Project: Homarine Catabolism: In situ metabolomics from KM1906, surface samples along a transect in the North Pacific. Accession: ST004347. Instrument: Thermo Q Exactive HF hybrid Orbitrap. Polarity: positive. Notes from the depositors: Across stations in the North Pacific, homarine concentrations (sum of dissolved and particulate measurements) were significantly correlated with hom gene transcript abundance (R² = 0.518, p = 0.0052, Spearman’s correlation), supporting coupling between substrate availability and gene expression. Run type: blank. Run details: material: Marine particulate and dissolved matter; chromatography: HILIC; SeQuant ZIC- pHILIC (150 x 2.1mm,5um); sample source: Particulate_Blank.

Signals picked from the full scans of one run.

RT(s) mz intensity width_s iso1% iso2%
462 261.243 2.4e4 18 - -
463 141.034 4.1e4 24 - -
463 170.118 3.7e4 15 - -
463 193.134 2.8e4 27 - -
463 149.014 2.4e4 5 - -
463 251.223 2.3e4 9 - -
464 159.149 2.5e4 57 - -
465 174.113 3.3e4 17 - -
465 167.068 3.2e4 54 - -
465 145.986 3.1e4 39 - -
466 199.169 3.5e4 78 - -
466 82.053 2.6e4 9 - -
466 83.536 2.4e4 13 - -
467 140.146 3.5e4 16 - -
467 384.403 4.1e4 24 - -
467 92.131 3.8e4 13 - -
467 137.130 3.6e4 17 - -
467 310.045 2.9e4 51 - -
467 109.076 2.6e4 60 - -
469 138.136 1.0e5 18 - -
473 314.147 2.9e4 54 - -
473 156.991 2.6e4 42 - -
474 411.989 2.8e4 32 - -
475 182.077 3.3e4 51 - -
475 144.081 2.6e4 14 - -
475 396.395 2.5e4 21 - -
476 228.232 4.8e4 98 - -
476 96.056 4.8e4 14 - -
476 85.051 3.9e4 17 - -
476 107.061 3.7e4 13 - -
476 260.151 3.1e4 40 - -
476 148.112 2.6e4 13 - -
476 62.982 2.6e4 32 - -
476 98.061 2.4e4 21 - -
477 98.090 5.9e4 4 - -
477 216.095 4.4e4 12 - -
477 112.087 3.7e4 27 - -
477 219.047 3.5e4 54 - -
477 97.051 3.1e4 8 - -
477 366.373 3.1e4 33 - -
477 294.952 3.0e4 31 - -
477 89.060 2.9e4 13 - -
477 320.109 2.5e4 28 - -
477 475.297 2.5e4 17 - -
477 113.046 2.4e4 14 - -
478 182.165 7.4e4 86 - -
478 183.028 4.7e4 32 - -
478 120.056 4.3e4 16 - -
478 273.127 3.7e4 42 - -
478 110.072 3.6e4 25 - -
478 186.185 2.5e4 40 - -
478 114.066 2.3e4 10 - -
479 178.107 5.2e4 20 - -
479 125.045 5.0e4 53 - -
479 123.055 3.5e4 5 - -
479 202.144 3.3e4 30 - -
479 210.196 2.9e4 78 - -
479 163.033 2.9e4 35 - -
479 218.211 2.9e4 25 - -
479 142.086 2.5e4 19 - -
479 84.056 2.4e4 19 - -
479 336.122 2.3e4 12 - -
480 84.012 7.3e4 54 - -
480 126.041 4.3e4 65 - -
480 225.021 3.9e4 32 - -
480 168.044 3.9e4 20 - -
480 68.050 2.8e4 20 - -
480 137.984 2.6e4 26 - -
480 359.139 2.4e4 23 - -
480 123.007 2.3e4 11 - -
481 313.000 3.0e4 35 - -
481 396.037 2.9e4 24 - -
481 300.977 2.6e4 22 - -
481 396.916 2.3e4 10 - -
481 284.295 2.3e4 10 - -
481 165.071 1.0e5 50 - -
481 275.091 7.6e4 42 - -
481 126.066 2.6e4 20 - -
481 259.008 2.3e4 28 - -
481 227.262 2.3e4 11 - -
481 213.094 2.3e4 14 - -
482 319.115 2.8e4 22 - -
482 61.048 2.6e4 18 - -
482 88.051 2.5e4 69 - -
483 278.995 7.5e4 20 - -
483 167.047 2.8e4 42 - -
484 102.022 4.7e4 52 - -
484 144.138 3.4e4 100 - -
484 108.045 2.9e4 34 - -
484 251.223 2.8e4 31 - -
484 149.014 2.4e4 14 - -
485 164.136 3.0e4 186 - -
486 116.002 4.8e4 34 - -
486 153.091 3.4e4 51 - -
486 199.042 3.0e4 26 - -
486 118.035 2.7e4 38 - -
487 182.024 3.3e4 48 - -
487 269.011 3.2e4 32 - -
487 115.087 2.5e4 16 - -
487 144.102 2.4e4 30 - -
